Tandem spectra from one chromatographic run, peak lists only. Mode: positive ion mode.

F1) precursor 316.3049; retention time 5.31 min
105.032:21.86,106.084:10.49,119.046:3.93,149.058:100.00,150.059:9.47,155.104:6.12,177.086:6.85,246.133:4.37,255.232:4.66,274.139:5.39

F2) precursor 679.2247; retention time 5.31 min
193.052:4.11,335.209:4.11,337.101:43.43,338.107:11.02,339.112:4.93,365.133:100.00,366.134:24.84,367.146:7.40,389.224:4.11,566.625:5.10

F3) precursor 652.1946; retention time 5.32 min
143.102:6.72,163.109:6.45,213.111:7.00,247.092:6.16,251.972:7.00,337.102:100.00,337.150:7.00,338.104:33.33,339.107:10.08,649.371:9.80

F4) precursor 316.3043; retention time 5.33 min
105.031:29.56,106.035:8.55,149.058:100.00,150.059:8.78,177.090:11.09,255.224:5.77,263.236:6.24,281.244:8.78,299.246:6.24,314.159:8.31

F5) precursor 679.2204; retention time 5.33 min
337.101:45.78,338.103:19.51,365.133:100.00,365.187:8.99,366.137:18.81,367.140:4.15,381.201:5.53,439.264:4.01,526.870:4.01,677.382:4.01

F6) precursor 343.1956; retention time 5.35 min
105.032:100.00,106.036:13.27,149.057:41.89,163.073:70.95,164.075:16.63,265.014:14.73,267.017:15.16,283.026:21.90,284.025:12.21,308.192:9.47

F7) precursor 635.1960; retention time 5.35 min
149.059:8.71,153.069:8.99,160.991:7.87,233.171:7.59,321.108:100.00,322.115:25.85,337.104:16.02,338.105:16.58,452.247:9.83,480.709:8.43

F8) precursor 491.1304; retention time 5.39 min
105.033:12.03,149.058:17.58,249.043:4.24,267.053:3.33,334.094:100.00,335.096:9.33,371.078:5.36,389.088:2.55,475.104:15.87,476.107:3.78

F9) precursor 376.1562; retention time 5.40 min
105.032:23.13,149.058:100.00,150.061:14.14,151.059:2.38

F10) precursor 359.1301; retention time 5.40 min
105.032:38.23,106.032:3.18,106.076:2.18,107.035:2.82,149.058:100.00,150.061:15.71,163.074:34.59,164.075:5.00,325.245:2.27,357.107:2.36

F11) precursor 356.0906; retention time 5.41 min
105.031:41.77,106.034:7.32,127.108:6.40,149.058:100.00,155.988:7.32,163.068:6.40,181.044:6.71,189.103:7.62,277.143:7.93,331.170:7.32

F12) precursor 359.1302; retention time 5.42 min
105.033:37.72,141.182:4.39,149.058:57.86,150.063:5.86,151.063:4.03,163.074:100.00,164.078:13.92,227.156:4.39,331.250:4.21,357.206:5.31

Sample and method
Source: Homo sapiens
Acquired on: maXis
Run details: material: skin swab
Project: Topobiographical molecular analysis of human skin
